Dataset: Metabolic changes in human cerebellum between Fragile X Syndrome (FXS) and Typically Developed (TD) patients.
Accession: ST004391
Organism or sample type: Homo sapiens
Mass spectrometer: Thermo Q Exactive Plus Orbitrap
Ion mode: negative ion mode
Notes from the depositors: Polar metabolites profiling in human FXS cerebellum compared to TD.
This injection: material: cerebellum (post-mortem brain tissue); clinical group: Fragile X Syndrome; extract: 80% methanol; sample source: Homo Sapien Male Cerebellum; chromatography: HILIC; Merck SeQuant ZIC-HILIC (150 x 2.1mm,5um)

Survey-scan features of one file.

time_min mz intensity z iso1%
1.41 116.024 3.3e4 - -
1.41 201.077 3.3e4 - -
1.43 175.062 8.8e4 - -
1.43 146.071 5.5e4 - -
1.43 149.046 4.8e4 - -
1.43 184.062 4.2e4 - -
1.43 183.067 3.6e4 - -
1.43 190.073 3.4e4 - -
1.43 212.094 3.3e4 - -
1.43 138.030 2.9e4 - -
1.43 133.059 2.6e4 - -
1.43 119.060 2.2e4 - -
1.43 176.082 2.0e4 - -
1.45 136.051 1.3e5 - -
1.45 110.035 6.1e4 - -
1.45 164.082 3.9e4 - -
1.45 216.089 3.9e4 - -
1.45 93.008 3.6e4 - -
1.45 191.057 3.2e4 - -
1.45 135.067 3.0e4 - -
1.45 118.932 2.8e4 - -
1.45 119.024 2.6e4 - -
1.45 169.086 2.6e4 - -
1.45 107.049 2.5e4 - -
1.45 108.038 2.4e4 - -
1.45 104.024 2.3e4 - -
1.45 158.071 2.2e4 - -
1.45 140.045 2.0e4 - -
1.45 168.102 2.0e4 - -
1.48 106.917 2.2e4 - -
1.50 146.060 2.2e4 - -
1.50 153.991 2.1e4 - -
1.50 156.066 2.1e4 - -
1.50 107.925 2.0e4 - -
1.53 91.930 2.9e4 - -
1.53 238.870 2.1e4 - -
1.53 95.979 2.0e4 - -
1.55 122.966 2.2e4 - -
1.55 131.070 2.0e4 - -
1.55 172.105 1.9e4 - -
1.58 99.044 2.0e4 - -
1.60 100.984 1.4e5 - -
1.60 136.051 9.6e4 - -
1.60 134.071 4.2e4 - -
1.60 139.050 2.4e4 - -
1.60 204.913 2.2e4 - -
1.60 172.142 2.2e4 - -
1.60 115.050 2.1e4 - -
1.60 216.089 2.1e4 - -
1.63 124.001 1.9e4 - -
1.67 156.920 2.6e4 - -
1.72 159.067 1.9e5 - -
1.72 147.067 1.8e5 - -
1.72 124.050 1.8e5 - -
1.72 122.035 1.7e5 - -
1.72 99.019 1.6e5 - -
1.72 111.055 1.5e5 - -
1.72 81.044 1.4e5 - -
1.72 110.035 1.4e5 - -
1.72 114.018 1.3e5 - -
1.72 189.077 1.2e5 - -
1.72 95.024 9.6e4 - -
1.72 97.039 8.7e4 - -
1.72 108.019 8.7e4 - -
1.72 161.045 8.1e4 - -
1.72 108.055 8.0e4 - -
1.72 152.046 8.0e4 - -
1.72 146.035 8.0e4 - -
1.72 225.089 7.8e4 - -
1.72 123.019 7.2e4 - -
1.72 201.077 5.9e4 - -
1.72 100.039 5.7e4 - -
1.72 174.078 5.2e4 - -
1.72 230.104 4.6e4 - -
1.72 243.100 3.5e4 - -
1.72 94.029 3.5e4 - -
1.72 241.084 3.4e4 - -
1.72 239.105 3.3e4 - -
1.72 229.084 3.2e4 - -
1.72 226.073 2.9e4 - -
1.72 100.003 2.8e4 - -
1.72 112.050 2.7e4 - -
1.72 224.094 2.5e4 - -
1.72 240.089 2.3e4 - -
1.72 252.100 2.3e4 - -
1.72 134.922 2.2e4 - -
1.72 251.105 1.9e4 - -
1.75 130.086 2.6e4 - -
1.75 161.893 2.3e4 - -
1.75 130.050 2.1e4 - -
1.77 139.006 2.4e4 - -
1.77 169.086 2.3e4 - -
1.80 138.019 2.0e4 - -
1.82 918.636 3.4e4 - -
1.82 191.057 2.2e4 - -
1.82 229.084 1.9e4 - -
1.85 904.620 1.3e5 1 53
1.85 888.626 1.2e5 1 52
1.85 806.548 7.8e4 1 44
1.85 233.917 3.0e4 - -
